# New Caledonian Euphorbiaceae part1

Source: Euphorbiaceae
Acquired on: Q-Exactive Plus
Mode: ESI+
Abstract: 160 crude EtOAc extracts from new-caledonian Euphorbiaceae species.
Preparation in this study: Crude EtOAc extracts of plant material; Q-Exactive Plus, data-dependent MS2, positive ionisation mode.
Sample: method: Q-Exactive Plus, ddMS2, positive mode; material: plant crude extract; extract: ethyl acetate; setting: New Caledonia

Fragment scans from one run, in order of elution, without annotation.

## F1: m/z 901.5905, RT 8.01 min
[623.2897,331]
[622.2828,148]
[591.2633,112]
[577.2841,195]
[573.2538,272]
[563.2687,513]
[562.2570,208]
[561.2526,1000]
[560.2448,383]
[517.2651,115]

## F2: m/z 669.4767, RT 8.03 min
[669.4749,672]
[373.2362,98]
[317.2108,237]
[312.3000,217]
[311.2963,956]
[284.2680,194]
[283.2648,1000]
[95.0866,96]
[81.0709,98]
[64.0132,128]

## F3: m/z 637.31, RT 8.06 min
[587.2695,195]
[560.2783,200]
[559.2749,1000]
[549.2927,74]
[531.2354,63]
[515.2479,56]
[503.2484,72]
[485.2371,101]
[473.2370,203]
[459.2185,71]

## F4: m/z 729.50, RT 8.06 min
[729.4973,191]
[694.6194,181]
[669.4764,399]
[280.2661,170]
[95.0867,249]
[81.0711,253]
[74.0612,1000]
[71.0867,162]
[60.0456,609]
[57.0711,161]

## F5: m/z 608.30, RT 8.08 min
[608.2985,510]
[575.2673,46]
[549.2790,83]
[548.2772,919]
[547.2740,1000]
[473.2369,45]
[462.2394,119]
[461.2345,225]
[460.2274,156]
[63.9830,56]

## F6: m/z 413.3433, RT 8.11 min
[275.2743,306]
[163.1484,383]
[135.1171,1000]
[121.1016,396]
[109.1016,373]
[107.0861,402]
[95.0861,621]
[81.0705,914]
[71.0862,374]
[69.0706,374]

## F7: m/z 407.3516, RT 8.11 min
[135.1171,476]
[121.1016,760]
[109.1017,607]
[107.0860,457]
[95.0861,1000]
[93.0705,535]
[83.0862,543]
[81.0705,938]
[69.0706,701]
[67.0550,505]

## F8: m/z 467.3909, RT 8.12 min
[149.1331,156]
[137.1331,752]
[135.1174,211]
[133.1019,212]
[123.1175,368]
[121.1019,212]
[109.1019,380]
[107.0863,232]
[95.0863,1000]
[81.0707,703]

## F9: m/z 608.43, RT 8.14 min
[548.2747,21]
[178.0588,159]
[177.0554,1000]
[146.0323,51]
[145.0291,358]
[117.0343,30]

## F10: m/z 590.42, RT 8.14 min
[178.0587,155]
[177.0554,1000]
[146.0323,34]
[145.0290,290]
[117.0342,21]
[69.0708,25]

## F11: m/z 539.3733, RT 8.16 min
[539.3726,1000]
[522.3666,47]
[521.3616,286]
[479.3524,20]
[95.0863,9]
[89.0604,40]
[85.1019,15]
[71.0864,38]
[69.0707,18]
[57.0708,38]

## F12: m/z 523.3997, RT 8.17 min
[523.3930,1000]
[121.1018,292]
[109.1019,301]
[95.0863,480]
[83.0862,333]
[81.0707,608]
[71.0863,444]
[69.0708,372]
[67.0550,357]
[57.0707,437]

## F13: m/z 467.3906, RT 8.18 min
[137.1325,713]
[123.1170,352]
[121.1014,257]
[109.1014,789]
[107.0859,239]
[95.0859,1000]
[81.0704,855]
[69.0705,268]
[67.0548,369]
[57.0706,318]

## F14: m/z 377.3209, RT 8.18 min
[377.3203,223]
[252.1867,111]
[159.1167,281]
[157.1011,377]
[149.0233,109]
[95.0859,101]
[83.0860,260]
[81.0704,229]
[69.0705,1000]
[57.0706,236]

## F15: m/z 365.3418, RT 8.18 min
[123.1170,247]
[109.1014,582]
[97.1016,522]
[95.0859,1000]
[83.0860,649]
[81.0704,758]
[69.0705,677]
[67.0548,385]
[57.0706,294]
[55.0549,328]

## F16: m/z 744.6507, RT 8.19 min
[744.6527,137]
[726.6422,126]
[708.6299,204]
[298.2744,174]
[280.2641,196]
[109.1016,124]
[95.0861,192]
[81.0705,223]
[74.0607,1000]
[60.0452,759]

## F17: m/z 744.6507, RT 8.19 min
[709.6325,117]
[708.6309,133]
[298.2745,134]
[280.2639,176]
[109.1017,104]
[95.0861,189]
[81.0705,214]
[74.0607,1000]
[69.0707,111]
[60.0452,678]

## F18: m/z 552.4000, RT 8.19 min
[552.3936,21]
[383.2668,23]
[382.2654,249]
[381.2618,689]
[364.2543,40]
[363.2512,130]
[212.1342,150]
[211.1308,1000]
[194.1238,29]
[193.1203,243]

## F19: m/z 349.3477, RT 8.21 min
[111.1172,308]
[109.1017,508]
[97.1018,744]
[95.0861,742]
[83.0862,840]
[81.0706,724]
[69.0706,1000]
[67.0550,413]
[57.0707,471]
[55.0551,397]

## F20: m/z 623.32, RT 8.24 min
[623.3141,154]
[594.2772,100]
[563.2933,358]
[562.2903,1000]
[561.2892,69]
[534.2560,132]
[474.2390,49]
[462.2367,154]
[461.2301,135]
[460.2221,64]

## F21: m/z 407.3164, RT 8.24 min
[179.1069,1000]
[161.0963,492]
[135.1171,196]
[133.1014,523]
[121.0652,111]
[109.1016,89]
[107.0860,426]
[105.0703,63]
[95.0862,54]
[93.0705,194]

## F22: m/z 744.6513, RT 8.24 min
[744.6501,129]
[708.6293,185]
[298.2743,125]
[280.2632,138]
[95.0859,186]
[83.0859,233]
[81.0703,165]
[74.0605,1000]
[69.0704,137]
[60.0450,726]

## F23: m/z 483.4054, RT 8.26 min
[109.1015,266]
[97.1016,720]
[95.0860,547]
[85.1017,427]
[83.0861,813]
[81.0705,476]
[71.0862,766]
[69.0705,871]
[57.0706,1000]
[55.0550,404]

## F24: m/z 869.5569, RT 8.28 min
[594.2783,180]
[593.2751,972]
[592.2675,275]
[534.2578,203]
[533.2544,1000]
[519.2379,54]
[492.2525,37]
[461.2332,39]
[460.2238,57]
[459.2171,104]

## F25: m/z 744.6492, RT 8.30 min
[708.6284,227]
[312.2967,179]
[300.2903,165]
[282.2790,268]
[95.0859,204]
[83.0861,421]
[81.0704,203]
[74.0606,1000]
[69.0705,225]
[60.0451,823]

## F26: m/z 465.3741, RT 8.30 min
[189.1639,353]
[177.1638,458]
[135.1169,386]
[133.1013,422]
[121.1014,817]
[119.0857,298]
[109.1015,582]
[107.0859,795]
[95.0860,1000]
[81.0704,509]

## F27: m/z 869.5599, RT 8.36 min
[594.2812,204]
[593.2777,974]
[592.2704,300]
[534.2598,201]
[533.2568,1000]
[519.2415,43]
[492.2542,38]
[461.2337,36]
[460.2260,70]
[459.2193,133]

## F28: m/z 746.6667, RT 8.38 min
[746.6665,137]
[710.6442,230]
[300.2900,268]
[282.2792,342]
[265.2526,160]
[189.0912,168]
[95.0860,207]
[81.0705,182]
[74.0607,1000]
[60.0452,839]

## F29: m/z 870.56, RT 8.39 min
[595.2800,60]
[594.2799,545]
[593.2765,977]
[592.2695,245]
[534.2588,511]
[533.2559,1000]
[519.2408,52]
[461.2318,74]
[460.2240,102]
[459.2180,141]

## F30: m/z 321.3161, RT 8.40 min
[111.1174,270]
[109.1017,430]
[97.1018,753]
[95.0862,700]
[83.0862,870]
[81.0706,613]
[69.0707,1000]
[67.0550,334]
[57.0707,415]
[55.0551,392]

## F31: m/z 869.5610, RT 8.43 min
[594.2814,194]
[593.2778,994]
[592.2700,310]
[534.2598,194]
[533.2567,1000]
[519.2399,48]
[461.2332,37]
[460.2254,71]
[459.2192,117]
[63.9799,45]

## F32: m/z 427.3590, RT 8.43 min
[381.3528,695]
[159.1173,570]
[147.1172,841]
[145.1015,618]
[109.1018,714]
[95.0862,1000]
[83.0863,650]
[81.0706,734]
[69.0707,777]
[57.0708,514]

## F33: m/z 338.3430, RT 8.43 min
[135.1181,375]
[121.1025,372]
[111.1181,344]
[97.1025,933]
[95.0868,474]
[83.0868,1000]
[81.0711,408]
[71.0868,486]
[69.0711,894]
[57.0711,594]

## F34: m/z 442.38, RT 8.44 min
[149.1340,325]
[135.1182,405]
[123.1182,404]
[121.1025,530]
[109.1025,1000]
[107.0869,528]
[97.1025,277]
[95.0868,909]
[81.0712,425]
[69.0712,295]

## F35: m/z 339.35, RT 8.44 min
[135.1179,313]
[121.1024,317]
[97.1023,770]
[95.0867,508]
[83.0867,1000]
[81.0710,478]
[71.0867,500]
[69.0711,969]
[57.0711,762]
[55.0554,377]

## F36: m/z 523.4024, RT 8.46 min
[312.3013,357]
[311.2979,1000]
[121.1027,110]
[95.0869,146]
[93.0711,58]
[89.0610,147]
[81.0712,123]
[71.0868,93]
[69.0710,54]
[57.0711,81]

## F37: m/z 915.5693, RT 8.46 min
[638.2764,99]
[637.2720,417]
[636.2650,101]
[609.2768,416]
[608.2692,170]
[578.2540,198]
[577.2507,1000]
[549.2560,446]
[535.2397,96]
[475.2169,119]

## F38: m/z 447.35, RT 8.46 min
[447.3499,1000]
[133.1026,111]
[121.1026,149]
[109.1027,149]
[97.1027,140]
[95.0869,205]
[81.0712,169]
[71.0869,124]
[69.0711,159]
[57.0711,161]

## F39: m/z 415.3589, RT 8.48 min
[415.3580,674]
[397.3479,616]
[175.1123,614]
[109.1019,504]
[97.1019,458]
[95.0862,1000]
[83.0863,396]
[81.0706,905]
[71.0864,382]
[57.0708,415]

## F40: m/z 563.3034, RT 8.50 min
[563.3030,1000]
[535.2990,205]
[535.2831,200]
[534.2645,49]
[517.2626,66]
[507.2812,59]
[462.2377,47]
[461.2335,88]
[447.2175,112]
[435.2555,211]

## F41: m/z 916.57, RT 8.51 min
[638.2697,240]
[637.2658,447]
[610.2755,258]
[609.2711,545]
[608.2648,224]
[578.2487,550]
[577.2455,1000]
[550.2546,276]
[549.2510,534]
[475.2133,136]

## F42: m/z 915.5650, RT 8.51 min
[638.2711,93]
[637.2678,431]
[609.2728,480]
[608.2659,198]
[578.2507,206]
[577.2472,1000]
[550.2569,107]
[549.2525,510]
[535.2372,111]
[475.2147,123]

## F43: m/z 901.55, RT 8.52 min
[605.2445,92]
[573.2178,338]
[555.2064,76]
[546.2261,193]
[545.2230,1000]
[529.2278,213]
[527.2127,165]
[517.2278,73]
[501.2346,165]
[499.2169,213]

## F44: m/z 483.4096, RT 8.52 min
[109.1024,365]
[97.1023,741]
[95.0867,678]
[85.1023,321]
[83.0867,866]
[81.0710,589]
[71.0867,537]
[69.0710,1000]
[57.0711,785]
[55.0554,424]

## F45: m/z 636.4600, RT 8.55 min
[178.0589,156]
[177.0555,1000]
[146.0324,46]
[145.0291,354]
[117.0343,31]

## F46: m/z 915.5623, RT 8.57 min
[637.2700,434]
[610.2796,98]
[609.2747,536]
[608.2673,191]
[578.2518,210]
[577.2487,1000]
[550.2570,178]
[549.2543,847]
[535.2398,109]
[475.2155,135]

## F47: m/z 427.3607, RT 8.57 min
[165.0921,87]
[97.1023,129]
[95.0866,89]
[84.0899,91]
[83.0866,1000]
[81.0710,160]
[71.0866,115]
[69.0710,383]
[57.0710,158]
[55.0554,287]

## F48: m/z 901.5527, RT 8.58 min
[605.2429,95]
[574.2205,74]
[573.2165,354]
[546.2256,192]
[545.2220,1000]
[529.2271,214]
[527.2113,150]
[517.2262,89]
[501.2331,171]
[499.2161,249]

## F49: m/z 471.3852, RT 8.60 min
[133.1015,381]
[121.1020,518]
[109.1018,620]
[109.0652,648]
[107.0861,502]
[97.0655,1000]
[95.0862,836]
[83.0862,392]
[81.0706,457]
[69.0707,597]

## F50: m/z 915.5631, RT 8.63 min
[637.2646,95]
[610.2753,60]
[609.2705,296]
[608.2614,135]
[591.2601,56]
[577.2444,253]
[550.2534,188]
[549.2498,1000]
[548.2413,105]
[63.9696,57]

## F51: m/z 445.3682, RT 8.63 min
[417.3723,349]
[165.0908,270]
[151.0750,414]
[137.0596,1000]
[95.0860,370]
[83.0860,406]
[81.0704,319]
[71.0862,534]
[69.0705,550]
[57.0706,663]

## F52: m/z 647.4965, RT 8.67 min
[647.4962,1000]
[391.2502,103]
[335.2225,415]
[147.0457,170]
[119.0866,91]
[109.1026,208]
[95.0869,250]
[83.0868,106]
[81.0710,151]
[67.0554,121]

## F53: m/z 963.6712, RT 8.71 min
[494.3326,27]
[493.3294,155]
[434.3124,120]
[433.3087,1000]

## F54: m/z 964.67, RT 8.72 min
[494.3310,53]
[493.3278,180]
[435.3120,26]
[434.3113,415]
[433.3077,1000]
[311.2936,58]
[95.0863,24]
[69.0705,28]

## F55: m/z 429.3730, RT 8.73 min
[429.3740,481]
[411.3624,440]
[175.1121,534]
[165.0914,1000]
[109.1016,392]
[95.0861,726]
[81.0706,658]
[71.0862,415]
[69.0706,553]
[57.0707,506]

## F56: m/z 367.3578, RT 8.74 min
[135.1170,375]
[121.1015,380]
[97.1017,557]
[95.0860,444]
[85.1017,460]
[83.0861,696]
[81.0705,422]
[71.0862,774]
[69.0706,715]
[57.0707,1000]

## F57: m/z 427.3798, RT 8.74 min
[135.1168,518]
[123.1172,411]
[121.1016,442]
[109.1016,687]
[95.0862,1000]
[83.0861,889]
[81.0704,642]
[71.0862,478]
[69.0705,702]
[57.0707,543]

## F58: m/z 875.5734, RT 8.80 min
[554.2853,236]
[553.2822,1000]
[552.2746,195]
[537.2509,190]
[523.2344,91]
[521.2567,112]
[503.2457,261]
[480.2521,74]
[479.2451,183]
[311.2948,133]

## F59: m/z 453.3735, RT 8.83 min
[203.1794,1000]
[189.1637,360]
[133.1012,208]
[121.1012,201]
[109.1014,249]
[97.1015,211]
[95.0859,335]
[83.0860,249]
[81.0703,238]
[69.0705,218]

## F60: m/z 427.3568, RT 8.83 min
[109.1014,105]
[107.0857,68]
[97.1015,111]
[95.0857,102]
[83.0860,1000]
[81.0703,107]
[71.0860,81]
[69.0705,396]
[57.0706,172]
[55.0549,257]

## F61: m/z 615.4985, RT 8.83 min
[121.1014,481]
[119.0857,445]
[109.1014,491]
[107.0858,495]
[95.0859,993]
[93.0703,520]
[83.0860,519]
[81.0704,1000]
[69.0705,574]
[67.0549,702]

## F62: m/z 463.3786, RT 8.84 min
[445.3675,361]
[177.0909,1000]
[165.0546,238]
[139.0753,460]
[137.0596,266]
[97.1016,245]
[83.0860,315]
[71.0861,230]
[69.0705,405]
[57.0706,390]

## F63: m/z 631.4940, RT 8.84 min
[179.1431,959]
[109.1014,414]
[107.0857,547]
[99.0808,448]
[95.0859,776]
[93.0703,762]
[81.0703,1000]
[71.0861,716]
[69.0705,439]
[67.0548,568]

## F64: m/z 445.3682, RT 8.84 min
[177.0910,1000]
[165.0547,196]
[139.0754,273]
[137.0597,198]
[97.1015,184]
[83.0861,230]
[71.0862,202]
[69.0705,329]
[63.9288,207]
[57.0706,329]

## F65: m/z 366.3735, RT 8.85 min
[121.1016,370]
[109.1015,391]
[97.1016,774]
[95.0859,657]
[83.0860,1000]
[81.0705,490]
[71.0862,497]
[69.0706,873]
[57.0707,760]
[55.0549,352]

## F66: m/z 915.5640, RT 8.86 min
[636.2857,181]
[591.2605,321]
[576.2698,237]
[559.2342,580]
[549.2507,316]
[532.2429,184]
[531.2396,1000]
[515.2446,345]
[503.2449,272]
[485.2349,228]

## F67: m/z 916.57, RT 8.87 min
[592.2637,192]
[591.2599,304]
[560.2375,301]
[559.2336,559]
[549.2496,325]
[532.2421,553]
[531.2392,1000]
[515.2444,363]
[503.2449,296]
[485.2331,292]

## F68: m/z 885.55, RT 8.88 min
[608.2603,39]
[607.2565,204]
[606.2479,27]
[579.2618,47]
[548.2386,182]
[547.2354,1000]
[519.2410,50]
[475.2117,33]
[109.1017,34]
[95.0861,29]

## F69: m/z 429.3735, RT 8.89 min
[205.1226,152]
[191.1069,134]
[177.0913,135]
[165.0912,1000]
[163.1118,149]
[149.0962,110]
[85.1018,91]
[81.0705,94]
[71.0862,159]
[57.0707,202]

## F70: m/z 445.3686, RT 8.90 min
[165.0913,258]
[139.0755,1000]
[107.0860,262]
[97.1017,377]
[95.0860,453]
[83.0861,545]
[81.0705,441]
[71.0862,344]
[69.0706,685]
[57.0707,508]

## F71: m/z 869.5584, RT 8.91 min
[594.2804,120]
[593.2759,629]
[592.2684,313]
[591.2604,109]
[534.2589,182]
[533.2556,1000]
[532.2447,48]
[531.2406,102]
[460.2253,75]
[459.2175,132]

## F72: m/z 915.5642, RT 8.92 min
[591.2595,317]
[576.2676,97]
[560.2372,119]
[559.2335,542]
[549.2492,221]
[532.2418,190]
[531.2386,1000]
[515.2438,357]
[503.2437,275]
[485.2329,275]

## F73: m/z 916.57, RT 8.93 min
[591.2599,293]
[560.2372,287]
[559.2339,561]
[549.2495,243]
[532.2426,553]
[531.2393,1000]
[516.2476,188]
[515.2440,407]
[503.2445,292]
[485.2336,315]

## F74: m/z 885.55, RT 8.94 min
[608.2570,39]
[607.2545,195]
[579.2598,39]
[548.2366,188]
[547.2334,1000]
[519.2399,48]
[475.2112,58]
[191.1792,30]
[109.1012,55]
[95.0858,41]

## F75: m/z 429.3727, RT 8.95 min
[175.1118,155]
[165.0910,1000]
[163.1117,182]
[95.0860,274]
[85.1017,149]
[83.0861,155]
[81.0704,194]
[71.0862,276]
[69.0705,224]
[57.0706,367]

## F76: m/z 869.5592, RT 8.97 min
[594.2803,123]
[593.2767,581]
[592.2691,299]
[591.2605,64]
[534.2586,198]
[533.2560,1000]
[519.2381,51]
[460.2248,75]
[459.2186,130]
[69.0707,49]

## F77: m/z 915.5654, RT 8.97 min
[591.2615,290]
[577.2480,102]
[560.2404,130]
[559.2361,503]
[549.2512,237]
[532.2439,206]
[531.2408,1000]
[515.2457,353]
[503.2458,266]
[485.2345,251]

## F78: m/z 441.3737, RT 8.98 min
[149.1326,378]
[135.1173,456]
[123.1174,386]
[121.1018,507]
[109.1017,1000]
[107.0861,434]
[97.1018,318]
[95.0862,930]
[81.0706,449]
[69.0706,303]

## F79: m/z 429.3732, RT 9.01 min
[205.1226,118]
[191.1068,167]
[177.0911,137]
[165.0910,1000]
[163.1118,115]
[149.0962,113]
[95.0860,57]
[85.1017,78]
[71.0861,147]
[57.0706,181]

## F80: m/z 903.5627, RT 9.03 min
[582.2800,203]
[581.2763,1000]
[565.2447,358]
[547.2291,111]
[546.2222,154]
[535.2336,140]
[521.2562,223]
[507.2397,132]
[503.2463,335]
[494.2698,156]

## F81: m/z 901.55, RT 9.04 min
[623.2491,156]
[605.2407,200]
[573.2131,551]
[546.2220,212]
[545.2182,1000]
[529.2235,214]
[527.2076,161]
[517.2244,188]
[501.2308,154]
[499.2122,207]

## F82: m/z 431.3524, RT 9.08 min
[207.1017,148]
[193.0863,127]
[167.0703,1000]
[165.0911,413]
[165.0548,148]
[151.0754,325]
[85.1017,153]
[71.0862,241]
[69.0705,135]
[57.0706,362]

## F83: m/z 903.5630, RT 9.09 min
[625.2650,80]
[582.2793,206]
[581.2764,1000]
[580.2684,96]
[566.2480,85]
[565.2447,317]
[521.2551,218]
[507.2390,135]
[503.2453,347]
[494.2684,154]

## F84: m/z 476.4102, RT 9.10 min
[221.1178,79]
[207.1020,93]
[193.0857,162]
[167.0703,1000]
[165.0910,81]
[151.0755,303]
[85.1016,87]
[81.0702,164]
[71.0861,256]
[57.0705,278]

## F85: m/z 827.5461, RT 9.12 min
[550.2526,174]
[549.2495,1000]
[548.2413,327]
[522.2576,88]
[521.2546,451]
[503.2433,73]
[493.2608,69]
[476.2178,56]
[475.2121,153]
[461.1957,55]

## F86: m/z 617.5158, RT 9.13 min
[135.1166,316]
[121.1015,438]
[109.1014,502]
[107.0857,403]
[95.0859,1000]
[93.0702,392]
[83.0859,406]
[81.0704,814]
[69.0704,348]
[67.0548,464]

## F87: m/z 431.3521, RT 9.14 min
[207.1014,154]
[193.0860,149]
[167.0701,1000]
[166.0943,150]
[165.0910,414]
[165.0547,179]
[151.0753,319]
[85.1016,166]
[71.0861,281]
[57.0706,375]

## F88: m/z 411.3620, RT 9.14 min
[411.3621,1000]
[157.1012,126]
[109.1013,91]
[107.0859,74]
[107.0494,136]
[95.0859,127]
[81.0704,671]
[71.0860,86]
[69.0705,71]
[57.0705,81]

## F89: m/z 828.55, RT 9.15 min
[550.2536,470]
[549.2494,1000]
[548.2421,273]
[522.2585,229]
[521.2550,457]
[503.2430,62]
[476.2169,77]
[475.2112,128]
[299.1278,132]
[69.0705,68]

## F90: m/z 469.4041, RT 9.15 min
[135.1165,365]
[125.0963,401]
[121.1014,598]
[109.1014,1000]
[107.0859,464]
[97.1017,626]
[95.0859,865]
[83.0861,494]
[81.0705,548]
[69.0706,503]

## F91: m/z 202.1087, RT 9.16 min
[202.1088,108]
[179.0928,71]
[162.0877,49]
[161.0821,1000]
[134.0712,47]
[121.0641,43]
[120.0558,170]
[93.0450,65]
[79.0295,50]
[63.9653,86]

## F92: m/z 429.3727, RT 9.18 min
[205.1219,141]
[191.1065,152]
[177.0909,125]
[165.0908,1000]
[163.1115,168]
[149.0958,100]
[95.0858,68]
[85.1015,81]
[71.0860,150]
[57.0705,203]

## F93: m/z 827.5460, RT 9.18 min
[550.2520,179]
[549.2490,1000]
[548.2407,352]
[522.2574,83]
[521.2545,510]
[503.2442,68]
[493.2598,73]
[476.2164,64]
[475.2115,137]
[64.0051,64]

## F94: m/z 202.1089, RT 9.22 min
[202.1090,129]
[179.0932,62]
[162.0872,44]
[161.0822,1000]
[134.0713,45]
[121.0642,46]
[120.0558,166]
[119.0605,37]
[93.0452,56]
[79.0295,40]

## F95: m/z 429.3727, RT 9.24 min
[205.1219,129]
[191.1066,119]
[177.0908,114]
[165.0908,1000]
[164.0830,90]
[163.1115,137]
[149.0957,94]
[85.1015,86]
[71.0861,120]
[57.0705,155]

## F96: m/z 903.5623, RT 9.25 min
[566.2490,173]
[565.2449,703]
[547.2340,225]
[539.2613,162]
[538.2571,1000]
[537.2501,807]
[521.2553,395]
[504.2483,183]
[503.2445,724]
[493.2621,166]

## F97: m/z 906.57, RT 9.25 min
[567.2520,436]
[566.2476,400]
[540.2636,571]
[539.2591,1000]
[538.2546,719]
[523.2630,237]
[522.2579,284]
[505.2513,363]
[504.2479,445]
[503.2443,208]

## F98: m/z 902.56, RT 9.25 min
[607.2554,143]
[581.2767,108]
[565.2448,845]
[547.2340,237]
[538.2578,1000]
[537.2502,946]
[521.2552,500]
[503.2445,994]
[493.2611,184]
[465.2283,141]

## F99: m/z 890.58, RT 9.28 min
[593.2668,315]
[592.2618,297]
[561.2402,486]
[560.2364,525]
[533.2454,940]
[532.2419,1000]
[531.2393,310]
[517.2504,326]
[516.2461,360]
[504.2472,344]

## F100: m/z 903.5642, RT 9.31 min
[566.2499,184]
[565.2455,688]
[547.2350,210]
[539.2616,145]
[538.2582,1000]
[537.2506,687]
[521.2554,383]
[504.2490,186]
[503.2450,772]
[493.2622,175]

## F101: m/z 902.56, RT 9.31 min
[607.2556,130]
[581.2767,105]
[565.2451,866]
[547.2344,239]
[538.2581,937]
[537.2505,756]
[521.2557,483]
[503.2449,1000]
[493.2618,172]
[465.2289,140]

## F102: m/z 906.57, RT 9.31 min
[567.2523,531]
[566.2484,466]
[540.2639,660]
[539.2595,1000]
[538.2551,699]
[523.2624,280]
[522.2588,320]
[505.2514,458]
[504.2481,515]
[503.2439,235]

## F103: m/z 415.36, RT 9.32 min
[400.1683,34]
[205.1228,90]
[191.1068,220]
[177.0912,205]
[152.0820,41]
[151.0755,1000]
[150.0677,121]
[149.0964,39]
[71.0862,50]
[57.0707,67]

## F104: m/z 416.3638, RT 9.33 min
[416.3654,63]
[205.1226,49]
[192.1105,25]
[191.1069,244]
[177.0911,121]
[164.0834,30]
[152.0807,87]
[151.0755,1000]
[150.0677,219]
[57.0706,32]

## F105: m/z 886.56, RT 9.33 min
[609.2712,131]
[591.2606,335]
[559.2344,538]
[549.2502,263]
[547.2341,138]
[531.2398,1000]
[521.2599,124]
[515.2449,326]
[503.2448,414]
[485.2342,239]

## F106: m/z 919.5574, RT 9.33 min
[641.2596,356]
[553.2589,497]
[552.2718,1000]
[551.2701,534]
[547.2352,429]
[537.2512,631]
[536.2411,639]
[535.2355,482]
[519.2419,677]
[503.2490,464]

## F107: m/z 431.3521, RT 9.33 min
[207.1017,152]
[193.0862,122]
[167.0704,1000]
[165.0912,153]
[165.0549,157]
[151.0755,341]
[85.1018,149]
[71.0862,249]
[69.0706,125]
[57.0707,334]

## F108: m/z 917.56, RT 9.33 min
[552.2748,421]
[551.2667,1000]
[537.2566,95]
[536.2394,68]
[535.2350,334]
[534.2267,65]
[519.2458,91]
[517.2230,83]
[479.2503,85]
[475.2126,235]

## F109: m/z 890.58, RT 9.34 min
[593.2670,332]
[561.2408,538]
[560.2379,523]
[533.2462,973]
[532.2430,1000]
[531.2400,358]
[517.2515,340]
[516.2479,377]
[505.2524,317]
[504.2484,355]

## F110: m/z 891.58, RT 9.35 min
[593.2668,309]
[562.2442,407]
[561.2415,567]
[560.2383,309]
[534.2494,682]
[533.2463,1000]
[532.2437,661]
[517.2516,369]
[505.2520,362]
[504.2478,288]

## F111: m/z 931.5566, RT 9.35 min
[635.2513,236]
[607.2560,348]
[575.2299,355]
[548.2391,237]
[547.2352,1000]
[537.2520,142]
[531.2420,179]
[519.2413,196]
[503.2461,424]
[501.2301,248]

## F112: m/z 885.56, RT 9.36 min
[607.2560,345]
[579.2612,300]
[549.2506,163]
[548.2418,141]
[547.2349,1000]
[534.2268,114]
[521.2620,95]
[503.2450,789]
[501.2294,207]
[475.2097,118]

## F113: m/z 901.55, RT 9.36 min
[565.2457,636]
[563.2291,93]
[537.2531,172]
[536.2441,117]
[521.2586,243]
[519.2409,184]
[503.2466,1000]
[501.2316,102]
[492.2142,105]
[491.2032,171]

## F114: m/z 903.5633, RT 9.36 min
[566.2490,186]
[565.2456,818]
[547.2360,221]
[539.2617,205]
[538.2578,1000]
[537.2509,745]
[521.2563,460]
[504.2489,211]
[503.2448,847]
[493.2640,152]

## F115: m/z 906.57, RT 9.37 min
[567.2520,511]
[566.2484,461]
[540.2639,631]
[539.2595,1000]
[538.2555,675]
[523.2625,262]
[522.2592,330]
[505.2516,474]
[504.2482,558]
[503.2443,253]

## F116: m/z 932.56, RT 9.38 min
[608.2583,235]
[607.2555,366]
[576.2335,210]
[575.2299,359]
[548.2390,628]
[547.2350,1000]
[531.2404,261]
[504.2506,219]
[503.2478,470]
[501.2305,256]

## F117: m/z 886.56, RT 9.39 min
[609.2717,127]
[591.2609,336]
[559.2347,505]
[549.2504,271]
[548.2410,138]
[547.2344,238]
[531.2401,1000]
[515.2451,307]
[503.2450,447]
[485.2343,226]

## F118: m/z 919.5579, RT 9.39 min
[641.2634,684]
[613.2665,666]
[607.2557,625]
[579.2627,392]
[563.2289,504]
[552.2720,677]
[547.2361,1000]
[535.2350,465]
[503.2474,570]
[267.1490,390]
